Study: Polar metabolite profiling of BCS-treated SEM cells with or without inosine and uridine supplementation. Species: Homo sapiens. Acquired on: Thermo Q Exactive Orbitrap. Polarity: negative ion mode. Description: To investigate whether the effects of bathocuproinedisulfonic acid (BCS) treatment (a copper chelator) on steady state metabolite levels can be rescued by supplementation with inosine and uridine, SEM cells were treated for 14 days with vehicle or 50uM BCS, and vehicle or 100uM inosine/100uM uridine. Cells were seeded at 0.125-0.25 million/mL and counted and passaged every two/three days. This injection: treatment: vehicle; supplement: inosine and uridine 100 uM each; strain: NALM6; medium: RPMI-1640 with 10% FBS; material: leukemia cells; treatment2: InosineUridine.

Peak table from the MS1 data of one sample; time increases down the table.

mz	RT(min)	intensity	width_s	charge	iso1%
320.964	7.84	2.3e5	13	-	-
157.125	7.84	2.1e5	14	-	-
432.127	7.84	1.8e5	8	-	-
430.009	7.84	1.5e5	7	-	-
140.037	7.84	1.3e5	8	-	-
145.011	7.86	7.6e5	7	-	-
212.003	7.86	7.5e5	10	-	-
254.951	7.86	4.7e5	10	-	-
465.069	7.86	4.3e5	12	-	-
272.943	7.86	3.5e5	8	-	-
270.946	7.86	3.0e5	9	-	-
137.008	7.86	2.7e5	9	-	-
351.038	7.86	2.6e5	18	-	-
409.079	7.86	2.0e5	10	-	-
330.051	7.86	1.7e5	10	-	-
226.939	7.86	1.5e5	6	-	-
165.003	7.86	1.5e5	7	-	-
483.080	7.86	1.4e5	10	-	-
391.052	7.86	1.1e5	9	-	-
277.037	7.86	9.9e4	7	-	-
383.985	7.88	7.9e5	13	1	24
256.949	7.88	4.1e5	13	-	-
138.016	7.88	3.9e5	12	-	-
168.044	7.88	3.1e5	21	-	-
437.074	7.88	2.8e5	12	-	-
167.990	7.88	1.6e5	15	-	-
121.013	7.88	1.6e5	12	-	-
224.941	7.88	1.6e5	10	-	-
256.096	7.88	1.5e5	9	-	-
160.026	7.88	1.4e5	7	-	-
461.074	7.90	8.3e5	17	-	-
700.079	7.90	2.9e5	16	-	-
293.176	7.90	2.5e5	18	-	-
92.047	7.90	2.0e5	13	-	-
141.982	7.90	1.7e5	13	-	-
161.047	7.90	1.7e5	12	-	-
418.067	7.90	1.5e5	7	-	-
540.053	7.92	1.5e6	14	1	18
335.062	7.92	1.1e6	16	-	-
563.949	7.92	9.3e5	23	1	33
71.014	7.92	9.2e5	5	-	-
251.077	7.92	3.6e5	13	-	-
320.051	7.92	2.5e5	14	-	-
264.072	7.92	1.8e5	9	-	-
184.992	7.92	1.6e5	8	-	-
215.978	7.92	1.3e5	5	-	-
494.083	7.92	1.1e5	10	-	-
334.075	7.94	8.9e5	46	-	-
419.064	7.94	4.2e5	14	-	-
76.970	7.94	2.4e5	16	-	-
460.078	7.94	2.3e5	9	-	-
87.045	7.94	1.9e5	7	-	-
137.026	7.94	1.8e5	8	-	-
167.000	7.96	5.0e5	8	-	-
340.060	7.96	5.0e5	26	-	-
123.010	7.96	4.5e5	10	-	-
417.048	7.96	4.1e5	8	-	-
146.047	7.96	2.8e5	14	-	-
122.992	7.96	1.3e5	12	-	-
145.052	7.96	1.3e5	13	-	-
407.063	7.98	5.0e5	24	-	-
445.043	7.98	4.9e5	9	-	-
84.009	7.98	1.7e5	7	-	-
256.236	7.98	1.6e5	6	-	-
139.005	7.98	1.3e5	8	-	-
346.046	8.00	9.8e5	8	-	-
408.059	8.00	9.7e5	31	-	-
449.074	8.00	9.0e5	14	-	-
421.062	8.00	7.4e5	11	-	-
127.053	8.00	5.5e5	10	-	-
317.032	8.00	5.0e5	9	-	-
212.076	8.00	3.5e5	16	-	-
108.013	8.00	3.4e5	8	-	-
85.004	8.00	2.5e5	5	-	-
389.034	8.00	2.4e5	7	-	-
429.048	8.02	1.5e6	8	-	-
838.139	8.02	1.4e6	11	-	-
201.022	8.02	1.3e6	31	-	-
479.085	8.02	6.5e5	7	-	-
303.465	8.02	5.4e5	13	2	54
369.056	8.02	5.0e5	8	-	-
295.067	8.02	3.8e5	31	-	-
507.079	8.02	3.6e5	6	-	-
200.025	8.02	3.6e5	3	-	-
79.957	8.02	3.4e5	5	-	-
95.980	8.02	2.1e5	14	-	-
387.067	8.02	2.0e5	5	-	-
109.042	8.02	1.5e5	12	-	-
392.052	8.04	9.1e5	9	-	-
121.031	8.04	7.5e5	9	-	-
197.007	8.06	6.1e5	5	-	-
426.936	8.06	5.2e5	5	-	-
390.048	8.06	4.4e5	9	-	-
110.026	8.06	4.0e5	12	-	-
363.057	8.07	1.7e6	8	-	-
365.036	8.07	9.7e5	10	-	-
428.052	8.07	4.1e5	8	-	-
189.005	8.11	1.1e6	11	-	-
499.050	8.11	1.0e6	9	-	-
79.957	8.11	7.3e5	7	-	-
535.074	8.11	6.1e5	6	-	-
353.992	8.13	1.8e6	18	-	-
152.990	8.13	1.5e6	13	-	-
175.076	8.13	1.1e6	8	-	-
88.988	8.13	8.0e5	32	-	-
144.003	8.15	5.9e5	9	-	-
302.035	8.17	1.3e6	15	-	-
386.066	8.17	8.2e5	16	-	-
393.013	8.19	1.7e6	21	-	-
437.020	8.21	1.1e6	11	-	-
157.015	8.25	1.8e6	36	-	-
501.215	8.25	1.2e6	32	-	-
170.010	8.25	1.0e6	16	-	-
105.020	8.25	9.2e5	11	-	-
487.200	8.27	1.2e6	17	-	-
234.992	8.27	8.4e5	11	-	-
174.780	8.28	1.7e6	17	-	-
311.168	8.28	9.8e5	33	-	-
376.041	8.28	9.1e5	7	-	-
409.099	8.28	9.1e5	9	-	-
389.013	8.30	1.3e6	20	-	-
197.983	8.30	1.2e6	18	-	-
115.001	8.30	1.0e6	8	-	-
261.061	8.30	7.6e5	5	-	-
261.073	8.32	1.2e6	8	-	-
87.004	8.32	6.0e5	7	-	-
88.012	8.36	1.1e6	30	-	-
392.064	8.36	8.4e5	11	-	-
254.991	8.38	9.3e5	6	-	-
212.999	8.40	8.4e5	15	-	-
73.029	8.42	1.2e6	28	-	-
72.993	8.42	1.2e6	21	-	-
395.064	8.42	9.6e5	22	-	-
483.105	8.42	8.1e5	15	-	-
83.014	8.44	1.6e6	42	-	-
175.060	8.44	1.3e6	9	-	-
131.047	8.44	1.2e6	15	-	-
487.200	8.44	8.0e5	16	-	-
174.974	8.46	1.2e6	11	-	-
893.223	8.48	9.5e5	7	-	-
130.016	8.48	5.7e5	24	-	-
245.030	8.50	8.8e5	13	-	-
507.079	8.50	8.7e5	14	-	-
102.056	8.50	7.2e5	8	-	-
409.099	8.51	1.2e6	15	-	-
291.036	8.51	9.6e5	7	-	-
247.046	8.53	1.7e6	16	-	-
244.059	8.53	1.2e6	25	-	-
88.040	8.53	5.5e5	10	-	-
185.987	8.57	9.2e5	15	-	-
392.064	8.57	8.5e5	9	-	-
334.076	8.57	7.3e5	24	-	-
311.169	8.57	6.9e5	91	-	-
88.988	8.57	6.8e5	77	-	-
337.041	8.57	4.2e5	9	-	-
139.005	8.59	7.5e5	9	-	-
261.061	8.59	7.4e5	32	-	-
359.054	8.59	7.3e5	9	-	-
251.041	8.59	4.6e5	14	-	-
167.990	8.59	4.0e5	39	-	-
78.959	8.59	3.5e5	23	-	-
124.000	8.61	1.2e6	34	-	-
407.063	8.61	1.1e6	11	-	-
489.069	8.61	8.9e5	32	-	-
300.048	8.61	5.1e5	14	-	-
396.971	8.61	4.0e5	30	-	-
182.059	8.63	1.6e6	25	-	-
309.019	8.63	1.4e6	16	-	-
201.022	8.63	1.1e6	30	-	-
523.074	8.63	7.8e5	36	-	-
287.041	8.63	7.1e5	10	-	-
505.064	8.63	6.7e5	51	-	-
103.004	8.63	6.2e5	64	-	-
293.051	8.63	4.5e5	17	-	-
322.050	8.63	4.3e5	14	-	-
259.984	8.63	4.3e5	7	-	-
431.076	8.63	4.3e5	21	-	-
129.040	8.63	3.3e5	15	-	-
126.004	8.63	2.3e5	11	-	-
104.036	8.65	6.3e5	10	-	-
686.123	8.65	4.7e5	13	-	-
183.014	8.65	3.9e5	21	-	-
488.073	8.65	3.5e5	15	-	-
278.060	8.67	9.0e5	31	-	-
525.036	8.67	5.3e5	15	-	-
365.036	8.67	4.5e5	10	-	-
226.997	8.67	3.8e5	15	-	-
320.062	8.67	3.6e5	35	-	-
155.994	8.69	1.1e6	15	-	-
251.024	8.69	5.2e5	16	-	-
398.002	8.69	3.9e5	7	-	-
98.967	8.69	3.8e5	17	-	-
366.068	8.69	3.3e5	26	-	-
175.091	8.71	8.8e5	11	-	-
283.264	8.71	4.1e5	130	-	-
181.015	8.71	3.1e5	16	-	-
137.026	8.71	2.5e5	13	-	-
217.036	8.71	2.3e5	9	-	-
229.036	8.71	2.3e5	28	-	-
405.067	8.71	1.8e5	22	-	-
